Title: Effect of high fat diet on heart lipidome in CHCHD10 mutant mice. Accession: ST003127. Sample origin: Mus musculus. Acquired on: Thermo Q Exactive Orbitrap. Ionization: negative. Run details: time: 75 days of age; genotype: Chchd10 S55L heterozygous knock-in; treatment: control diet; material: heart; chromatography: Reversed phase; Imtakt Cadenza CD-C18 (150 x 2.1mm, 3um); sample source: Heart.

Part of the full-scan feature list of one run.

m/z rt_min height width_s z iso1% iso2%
737.4377 14.55 6.6e4 18 - - -
981.5042 14.55 6.3e4 13 - - -
807.5378 14.55 5.2e4 13 - - -
819.5191 14.55 4.7e4 9 - - -
797.5343 14.57 3.4e5 14 - - -
845.4695 14.57 1.8e5 14 1 49 15
1087.4956 14.57 1.3e5 16 - - -
1035.4828 14.57 9.8e4 14 - - -
1288.7358 14.57 6.3e4 11 1 73 -
890.4496 14.57 6.2e4 18 1 56 -
913.4578 14.57 6.0e4 11 1 52 -
714.5100 14.57 5.3e4 9 - - -
1339.7343 14.57 5.2e4 8 1 88 -
1015.4976 14.57 5.1e4 13 - - -
896.4666 14.59 1.7e5 13 1 46 -
958.5206 14.59 5.2e4 11 - - -
958.4378 14.59 4.6e4 14 - - -
909.5516 14.61 3.3e5 16 1 61 23
842.5144 14.61 2.2e5 14 - - -
924.5761 14.61 1.8e5 13 1 58 23
964.4535 14.61 5.2e4 11 - - -
759.5186 14.63 5.7e4 13 - - -
791.5178 14.65 1.2e5 21 - - -
892.5530 14.65 6.2e4 11 - - -
806.5341 14.65 6.1e4 23 - - -
446.3762 14.67 1.1e5 12 1 30 -
867.4788 14.69 5.2e4 8 1 33 -
918.4965 14.71 1.7e5 12 1 50 -
804.4801 14.71 1.5e5 11 1 51 -
693.4711 14.71 6.2e4 13 1 38 -
872.4670 14.71 4.9e4 9 - - -
836.5459 14.73 3.8e5 14 1 62 19
891.4785 14.73 6.9e4 11 1 60 49
901.5069 14.75 4.7e5 12 1 53 16
969.4905 14.75 1.6e5 8 1 56 22
986.4806 14.75 7.6e4 9 1 60 -
265.1475 14.75 5.7e4 23 - - -
1031.4646 14.75 5.1e4 13 - - -
868.5309 14.77 3.7e5 16 1 68 -
748.5137 14.77 8.8e4 12 1 41 -
904.5325 14.77 7.0e4 12 1 45 -
937.5259 14.77 6.8e4 16 - - -
963.4765 14.77 6.7e4 11 1 50 -
917.5676 14.77 6.6e4 11 - - -
1004.1869 14.77 6.2e4 15 3 152 -
907.5339 14.77 6.1e4 12 - - -
1005.5261 14.77 5.3e4 10 - - -
1006.1861 14.77 4.5e4 6 - - -
968.5633 14.79 9.1e4 13 1 92 -
819.5411 14.79 5.3e4 7 - - -
1067.4806 14.79 4.6e4 14 - - -
792.5180 14.81 9.2e4 10 - - -
831.4986 14.81 5.5e4 16 - - -
920.5035 14.81 4.4e4 12 - - -
817.5353 14.83 2.8e5 15 - - -
1037.4899 14.83 7.7e4 17 1 104 -
1041.4882 14.83 5.3e4 10 - - -
602.4820 14.83 5.1e4 12 - - -
986.5347 14.84 5.8e5 15 - - -
935.5363 14.84 4.3e5 15 1 44 -
980.5181 14.84 2.7e5 13 1 59 22
1054.5227 14.84 1.7e5 15 - - -
998.4888 14.84 1.5e5 15 1 68 45
1048.5056 14.84 1.4e5 15 1 57 -
988.5416 14.84 1.2e5 15 1 18 -
898.4844 14.84 6.1e4 14 1 28 -
930.5024 14.84 6.1e4 10 - - -
894.5862 14.84 5.5e4 6 - - -
971.5208 14.84 5.2e4 7 - - -
212.7680 14.84 4.6e4 9 - - -
908.5179 14.86 2.1e5 16 1 50 -
695.4653 14.86 2.0e5 20 1 54 -
1003.5237 14.86 1.8e5 14 - - -
212.6426 14.86 9.9e4 13 - - -
991.6390 14.86 6.9e4 12 1 56 -
1064.4836 14.86 6.4e4 13 1 91 -
1116.4932 14.86 5.1e4 12 1 100 -
902.5283 14.88 2.1e5 10 1 61 -
964.5390 14.88 9.0e4 13 - - -
927.5218 14.90 5.4e5 13 1 56 17
987.5391 14.90 3.3e5 14 - - -
790.5416 14.90 2.4e5 7 1 57 -
934.5214 14.90 2.3e5 15 - - -
1055.5311 14.90 1.1e5 16 1 51 -
976.5048 14.90 9.8e4 14 1 51 40
917.4932 14.90 6.9e4 6 - - -
1071.5083 14.90 6.1e4 15 - - -
1012.4941 14.90 5.5e4 9 - - -
1028.5373 14.90 5.4e4 12 - - -
943.4937 14.90 5.2e4 14 - - -
850.6688 14.90 5.1e4 8 - - -
1050.5111 14.90 4.6e4 12 - - -
944.5100 14.92 1.5e5 12 1 34 -
995.5067 14.92 1.5e5 12 1 47 47
1066.4781 14.92 8.0e4 14 - - -
1029.5396 14.92 6.0e4 13 - - -
689.0043 14.92 4.9e4 5 - - -
1002.5088 14.94 1.1e5 15 - - -
895.5334 14.94 1.0e5 13 1 81 -
989.4932 14.94 7.1e4 13 - - -
1020.5118 14.94 6.4e4 10 - - -
820.5140 14.94 6.4e4 19 - - -
1367.9788 14.94 4.6e4 26 - - -
719.4869 14.96 3.4e5 21 1 47 -
1063.4919 14.96 4.6e4 8 - - -
1592.0688 14.98 2.3e5 10 1 91 43
740.5215 14.98 5.7e4 6 - - -
766.5024 14.98 5.2e4 12 - - -
866.5464 14.98 4.5e4 9 - - -
710.4769 15.00 1.4e5 12 1 40 -
892.5311 15.02 2.5e5 16 1 42 -
845.4698 15.02 1.5e5 14 - - -
974.4470 15.02 9.4e4 14 - - -
973.4411 15.02 9.4e4 12 - - -
808.5493 15.02 9.4e4 13 1 68 -
1542.0530 15.02 7.5e4 13 1 134 -
814.5170 15.02 7.4e4 6 - - -
837.4902 15.02 5.4e4 13 - - -
1574.0208 15.04 2.7e5 9 1 90 62
870.4690 15.04 1.9e5 13 - - -
849.5045 15.04 1.8e5 14 - - -
884.4846 15.04 1.7e5 13 1 46 -
984.4531 15.04 1.6e5 14 1 49 -
944.5626 15.04 1.5e5 15 1 55 -
990.4685 15.04 1.4e5 15 1 60 -
1596.0005 15.04 1.0e5 9 1 87 61
931.4375 15.04 8.2e4 12 1 85 -
1566.0556 15.04 7.4e4 13 1 112 -
935.4385 15.04 6.9e4 13 - - -
960.5228 15.04 6.6e4 16 - - -
793.5161 15.04 6.5e4 18 - - -
973.5934 15.04 5.4e4 12 - - -
1045.4223 15.04 4.6e4 12 - - -
922.4829 15.06 5.5e5 14 1 54 -
526.4472 15.06 3.4e5 12 1 47 12
939.4722 15.06 1.9e5 14 1 48 22
912.4526 15.06 8.2e4 15 - - -
900.4893 15.06 6.8e4 19 - - -
651.9504 15.06 4.7e4 9 - - -
1058.4581 15.06 4.4e4 12 - - -
543.4377 15.08 3.5e5 9 1 40 13
844.4663 15.08 2.4e5 14 - - -
516.4183 15.08 1.5e5 11 1 39 29
786.5835 15.08 1.3e5 15 1 58 -
813.4898 15.08 1.1e5 16 - - -
906.4666 15.08 8.3e4 13 1 53 -
936.4368 15.08 7.3e4 12 1 47 -
1007.4591 15.08 7.0e4 13 1 51 -
887.4596 15.08 6.6e4 12 - - -
1002.4272 15.08 6.3e4 13 - - -
1544.0570 15.08 4.6e4 14 - - -
594.4345 15.08 4.4e4 11 1 29 -
916.4653 15.10 2.6e5 14 1 59 21
846.4644 15.10 1.1e5 9 1 54 79
812.4854 15.10 9.5e4 13 - - -
938.4568 15.10 9.5e4 14 - - -
936.5230 15.10 7.6e4 11 - - -
712.5006 15.10 6.5e4 9 1 50 -
956.4602 15.10 5.5e4 8 - - -
1001.4401 15.10 5.1e4 14 - - -
765.5766 15.12 1.1e5 11 1 46 -
934.4380 15.12 1.1e5 15 - - -
1475.0595 15.12 6.0e4 8 1 74 -
913.4574 15.12 5.5e4 10 1 81 -
1052.4399 15.12 5.5e4 11 1 74 -
933.4523 15.12 5.2e4 13 - - -
673.5257 15.12 4.8e4 9 - - -
929.4417 15.12 4.4e4 13 - - -
750.5398 15.14 1.2e5 11 1 49 -
764.5239 15.14 9.8e4 12 1 35 -
723.5205 15.14 5.1e4 8 1 59 -
893.5574 15.16 1.2e5 13 - - -
1398.8093 15.16 1.0e5 12 1 61 -
843.4762 15.16 5.1e4 9 - - -
795.5177 15.17 2.0e5 13 1 54 -
780.4797 15.17 1.1e5 13 1 50 -
804.4801 15.19 3.3e5 10 1 46 24
821.4708 15.19 1.2e5 9 1 49 -
834.5653 15.19 1.1e5 17 1 64 -
794.4503 15.19 4.7e4 7 1 47 -
602.4819 15.21 6.0e4 11 - - -
964.5391 15.25 2.5e5 20 - - -
1518.0496 15.25 1.4e5 6 1 78 46
901.5076 15.25 1.3e5 14 - - -
1092.4906 15.25 6.7e4 7 - - -
242.1755 15.25 5.8e4 15 - - -
953.5109 15.25 5.2e4 7 1 93 -
947.5217 15.25 4.9e4 13 - - -
1081.4811 15.25 4.8e4 9 - - -
968.6429 15.25 4.7e4 17 - - -
782.5337 15.25 4.5e4 8 - - -
823.5500 15.27 3.6e5 10 - - -
956.5176 15.27 3.3e5 15 1 81 48
900.5758 15.27 2.7e5 17 1 56 -
797.5331 15.27 1.7e5 15 1 39 -
1030.5231 15.27 1.5e5 19 - - -
886.5148 15.27 1.5e5 14 - - -
1568.0673 15.27 1.2e5 16 1 106 45
1025.5092 15.27 9.1e4 9 1 79 -
744.4973 15.27 8.3e4 9 - - -
